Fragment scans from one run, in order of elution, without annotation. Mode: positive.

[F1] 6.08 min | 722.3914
(133.0885, 66);
(139.0696, 59);
(148.0806, 61);
(149.0968, 69);
(247.2064, 100);
(249.1341, 61);
(254.1559, 78);
(273.1170, 73);
(288.0472, 68);
(380.3046, 61);
(381.1005, 69);
(384.2182, 77);
(385.2403, 68);
(387.2546, 69);
(495.1342, 77);
(520.3292, 65);
(706.5060, 66);
(719.5016, 84)

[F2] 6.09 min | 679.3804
(119.0504, 29);
(192.9641, 28);
(202.0594, 29);
(239.0748, 32);
(308.7072, 29);
(333.2026, 28);
(335.1223, 100);
(337.1391, 56);
(353.2163, 29);
(380.3203, 46);
(381.1859, 32);
(386.2567, 29);
(439.3922, 82);
(470.3744, 28);
(484.4119, 28);
(662.4649, 36);
(676.8732, 32);
(677.5061, 54)

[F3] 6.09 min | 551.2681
(161.1333, 65);
(171.0602, 75);
(189.0017, 63);
(199.0955, 66);
(227.2059, 62);
(235.1226, 62);
(245.1273, 59);
(267.1391, 71);
(270.0773, 69);
(315.1875, 100);
(332.1900, 63);
(376.2451, 74);
(380.1999, 68);
(382.6908, 69);
(472.1886, 72);
(516.1574, 66);
(527.5114, 82);
(549.3720, 71)

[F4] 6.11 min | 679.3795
(116.0693, 28);
(125.0979, 18);
(149.0969, 23);
(171.1057, 21);
(247.1962, 25);
(265.2617, 33);
(266.2685, 19);
(301.1384, 24);
(306.2616, 18);
(335.1240, 78);
(336.1294, 35);
(380.3150, 100);
(403.2446, 22);
(439.3887, 28);
(505.8532, 20);
(635.8129, 18);
(661.4496, 20);
(675.4871, 20)

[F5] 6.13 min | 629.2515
(97.0303, 43);
(127.0393, 45);
(155.0295, 42);
(185.0563, 46);
(220.9396, 44);
(279.1913, 47);
(312.1115, 37);
(313.2719, 52);
(314.2705, 51);
(360.0969, 39);
(373.1041, 67);
(439.4044, 44);
(467.3051, 50);
(497.3038, 97);
(498.3150, 100);
(511.2288, 41);
(515.8144, 42);
(627.5666, 38)

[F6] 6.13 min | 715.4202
(161.0274, 5);
(170.9912, 5);
(313.2800, 4);
(323.1860, 4);
(369.2609, 100);
(370.2627, 33);
(371.1663, 4);
(371.2701, 11);
(375.2407, 5);
(381.0465, 4);
(441.2373, 4);
(539.8767, 4);
(540.3946, 4);
(544.4308, 4);
(713.4508, 4)

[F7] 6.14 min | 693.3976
(149.0994, 25);
(169.1670, 24);
(170.9938, 23);
(212.9044, 24);
(234.1597, 24);
(301.1390, 100);
(302.1366, 30);
(345.1966, 34);
(369.2586, 28);
(380.3163, 73);
(381.3167, 50);
(385.2306, 23);
(439.3820, 55);
(440.3900, 45);
(607.4729, 25);
(621.4605, 31);
(690.4561, 27);
(691.4119, 26)

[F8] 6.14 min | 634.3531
(111.0421, 36);
(147.0824, 30);
(177.1311, 34);
(216.0603, 30);
(247.2035, 59);
(257.0701, 31);
(275.1400, 31);
(301.1366, 58);
(334.3007, 55);
(359.2163, 33);
(376.9714, 31);
(380.3171, 100);
(439.3948, 60);
(514.1798, 32);
(617.4185, 66);
(618.4262, 38);
(630.3479, 36);
(631.3619, 33)

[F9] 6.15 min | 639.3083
(161.0955, 28);
(171.0640, 26);
(213.1221, 46);
(215.0904, 30);
(243.1182, 39);
(271.1609, 26);
(301.1417, 28);
(361.2336, 36);
(370.2639, 32);
(380.3183, 67);
(381.3454, 27);
(471.2467, 29);
(508.2681, 27);
(534.3060, 29);
(578.1507, 53);
(635.4655, 52);
(637.3740, 26);
(637.4766, 100)

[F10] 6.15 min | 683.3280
(147.1161, 30);
(155.0691, 36);
(180.0907, 32);
(217.0704, 31);
(303.2119, 30);
(335.1227, 100);
(380.3110, 61);
(381.3126, 30);
(385.2370, 41);
(401.2199, 40);
(403.2328, 31);
(439.3883, 31);
(440.3936, 32);
(609.4063, 33);
(654.6900, 32);
(679.4847, 48);
(680.4865, 37);
(681.5012, 66)

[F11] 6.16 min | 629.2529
(133.0931, 23);
(221.1140, 23);
(243.0890, 26);
(251.0379, 29);
(257.2485, 21);
(301.1383, 27);
(313.2708, 51);
(341.1970, 25);
(356.9058, 28);
(373.1640, 32);
(382.3369, 22);
(409.1943, 20);
(451.9931, 21);
(467.2942, 29);
(497.3059, 100);
(498.3132, 21);
(617.4214, 22);
(627.3615, 22)

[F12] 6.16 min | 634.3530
(139.0767, 31);
(151.0934, 29);
(158.9610, 28);
(187.1517, 33);
(240.2331, 26);
(247.2034, 58);
(265.2466, 32);
(273.2224, 25);
(291.2311, 40);
(327.2225, 31);
(361.2354, 28);
(378.1233, 26);
(380.3147, 42);
(426.2408, 31);
(448.2361, 25);
(617.4213, 100);
(618.4255, 39);
(631.3555, 41)

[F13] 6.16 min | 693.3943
(123.0499, 18);
(179.1440, 21);
(217.1583, 19);
(301.1366, 98);
(341.1750, 31);
(342.8640, 17);
(362.3170, 22);
(380.3122, 100);
(381.3168, 37);
(385.2359, 26);
(390.0555, 22);
(396.3446, 17);
(396.4040, 19);
(439.3941, 29);
(440.3848, 18);
(476.0274, 17);
(487.2936, 23);
(655.0718, 17)

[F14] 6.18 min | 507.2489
(107.9646, 78);
(141.0498, 83);
(155.0664, 86);
(171.0586, 70);
(171.0924, 86);
(227.2027, 73);
(227.9681, 83);
(230.1212, 81);
(233.1252, 73);
(243.1093, 71);
(259.1122, 78);
(301.1501, 100);
(311.2327, 75);
(313.1945, 73);
(372.1687, 78);
(378.9939, 75);
(435.2260, 97);
(447.1620, 73)

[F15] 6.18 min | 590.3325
(121.0648, 27);
(131.0669, 29);
(133.0869, 30);
(149.0943, 27);
(165.0948, 50);
(209.1120, 27);
(222.0793, 30);
(247.2131, 27);
(291.2285, 48);
(301.1398, 36);
(311.2173, 34);
(371.1752, 27);
(380.3180, 56);
(404.0261, 27);
(481.1151, 33);
(509.2746, 33);
(555.2588, 29);
(573.3972, 100)

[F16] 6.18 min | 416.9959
(72.9203, 31);
(95.0865, 39);
(142.0559, 32);
(159.1194, 35);
(165.0871, 39);
(180.9566, 32);
(186.0154, 33);
(193.0828, 34);
(198.1559, 33);
(247.1337, 33);
(294.1064, 34);
(295.1925, 32);
(327.2125, 38);
(332.2151, 35);
(355.0406, 63);
(385.2286, 36);
(415.0599, 100);
(415.1075, 38)

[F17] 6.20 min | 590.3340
(109.0651, 18);
(133.0862, 56);
(175.1421, 17);
(200.1521, 17);
(211.1336, 18);
(243.1198, 23);
(245.1610, 22);
(247.2005, 27);
(291.2291, 55);
(313.2857, 18);
(330.1761, 18);
(335.2588, 47);
(439.2528, 21);
(443.1815, 22);
(448.2560, 25);
(573.3463, 19);
(573.3932, 100);
(574.4018, 57)

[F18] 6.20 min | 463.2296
(147.0795, 53);
(161.0875, 42);
(169.0500, 49);
(179.0024, 46);
(186.0830, 42);
(199.0952, 100);
(215.0926, 37);
(217.1548, 41);
(239.1820, 38);
(260.9632, 40);
(261.0468, 40);
(305.9579, 39);
(330.3026, 37);
(333.6560, 42);
(343.2722, 49);
(425.3242, 37);
(449.7654, 38);
(461.2950, 41)

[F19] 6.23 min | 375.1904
(178.9974, 21);
(185.1319, 19);
(189.0400, 19);
(213.0378, 16);
(215.1076, 17);
(221.1553, 18);
(240.9860, 18);
(289.1119, 18);
(289.1491, 45);
(301.1392, 100);
(305.1585, 22);
(322.3384, 21);
(337.0709, 18);
(338.2372, 17);
(341.2078, 19);
(372.1613, 18);
(373.2230, 22);
(373.3445, 19)

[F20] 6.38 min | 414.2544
(109.1006, 6);
(133.0838, 11);
(163.1093, 6);
(177.1070, 10);
(197.9320, 8);
(209.1244, 7);
(271.1522, 100);
(272.1562, 17);
(273.1610, 7);
(279.2141, 6);
(287.6993, 7);
(293.9085, 9);
(296.2053, 7);
(337.2338, 11);
(339.3358, 9);
(371.1551, 10);
(397.2929, 32);
(398.3009, 10)

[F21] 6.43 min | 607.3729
(121.0977, 20);
(150.1361, 16);
(157.0950, 14);
(161.0600, 14);
(168.0327, 14);
(191.1772, 16);
(191.2102, 16);
(199.1433, 14);
(265.2544, 20);
(336.3187, 21);
(337.3244, 20);
(380.3167, 100);
(381.3151, 17);
(425.3826, 15);
(425.5221, 15);
(439.3910, 57);
(583.2474, 14);
(605.4927, 14)

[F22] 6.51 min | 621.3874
(119.0787, 19);
(211.1226, 16);
(216.9649, 16);
(265.2446, 29);
(270.3171, 20);
(285.1035, 18);
(335.3091, 25);
(336.3300, 29);
(354.3430, 19);
(380.3144, 100);
(381.3210, 22);
(383.3725, 18);
(405.3987, 22);
(439.3935, 30);
(441.2037, 21);
(459.4389, 19);
(524.2993, 20);
(619.3570, 17)

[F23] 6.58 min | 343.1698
(95.0531, 26);
(115.0745, 25);
(151.1131, 25);
(163.0740, 28);
(189.1580, 29);
(201.1647, 25);
(202.8728, 28);
(226.1398, 29);
(266.2776, 41);
(266.2839, 31);
(273.1404, 25);
(284.2845, 24);
(287.2117, 31);
(326.3004, 71);
(327.3027, 37);
(340.6775, 31);
(341.2073, 100);
(341.2561, 41)

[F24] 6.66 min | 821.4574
(111.1156, 27);
(265.2485, 29);
(380.3150, 100);
(402.2955, 34);
(439.3879, 33);
(440.3902, 31);
(455.3825, 33);
(555.4412, 27);
(566.4516, 32);
(567.4371, 47);
(568.4379, 38);
(607.4720, 28);
(623.4631, 27);
(663.4847, 26);
(775.5448, 36);
(787.5868, 29);
(804.5916, 27);
(819.5692, 94)

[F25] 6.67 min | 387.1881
(95.0842, 8);
(137.0639, 6);
(148.0252, 6);
(167.0826, 7);
(205.1910, 9);
(225.0371, 7);
(249.1095, 6);
(289.1476, 7);
(303.1743, 7);
(307.1575, 10);
(307.2343, 7);
(325.1705, 13);
(325.2480, 7);
(334.1264, 7);
(341.2387, 8);
(351.2714, 6);
(385.1758, 7);
(385.2335, 100)

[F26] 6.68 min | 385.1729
(105.0654, 43);
(191.9900, 45);
(194.9291, 48);
(212.1215, 51);
(213.8551, 48);
(226.9096, 45);
(253.1930, 53);
(273.0913, 43);
(278.0126, 53);
(307.1088, 47);
(362.7831, 64);
(363.2949, 62);
(367.2460, 58);
(371.1418, 55);
(379.2895, 49);
(383.2168, 100);
(383.3111, 55);
(385.1738, 95)

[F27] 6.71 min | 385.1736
(139.1216, 19);
(162.1000, 19);
(174.0702, 19);
(207.0290, 19);
(210.1354, 21);
(257.1885, 22);
(269.1534, 23);
(272.0632, 20);
(283.2108, 19);
(314.2282, 23);
(332.6916, 25);
(341.2198, 22);
(365.1786, 20);
(368.2802, 21);
(371.2225, 52);
(382.3299, 33);
(383.2188, 100);
(385.1779, 51)

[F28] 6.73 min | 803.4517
(189.0430, 16);
(210.1496, 19);
(210.1813, 17);
(211.2037, 19);
(271.1284, 16);
(285.2180, 17);
(345.1709, 18);
(380.3149, 100);
(381.3212, 60);
(416.1185, 17);
(439.3841, 67);
(455.3826, 28);
(456.4250, 16);
(503.1855, 18);
(567.4271, 22);
(608.4544, 18);
(787.5780, 31);
(801.5603, 21)

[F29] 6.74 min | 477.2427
(109.1008, 44);
(131.0832, 55);
(140.0735, 47);
(151.1106, 51);
(179.0829, 45);
(195.0596, 42);
(215.0905, 81);
(218.0773, 58);
(247.0441, 43);
(263.1189, 45);
(273.1372, 48);
(317.0984, 57);
(379.2350, 47);
(433.2740, 55);
(434.2894, 43);
(441.2835, 44);
(451.9132, 49);
(475.3061, 100)

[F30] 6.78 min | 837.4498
(313.2737, 27);
(327.2592, 30);
(380.3149, 100);
(381.3193, 31);
(439.3864, 73);
(440.3918, 25);
(455.3814, 27);
(511.4183, 33);
(541.3580, 23);
(567.4349, 99);
(598.4629, 27);
(607.4707, 24);
(609.4863, 23);
(621.4858, 32);
(758.5511, 31);
(834.5592, 30);
(835.5605, 47);
(835.6349, 41)

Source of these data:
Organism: Cyanobacteria
Mass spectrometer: maXis
Preparation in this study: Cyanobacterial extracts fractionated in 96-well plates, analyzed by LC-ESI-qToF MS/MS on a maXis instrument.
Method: LC-ESI-qToF MS/MS, maXis
Title: Cyanobacteria
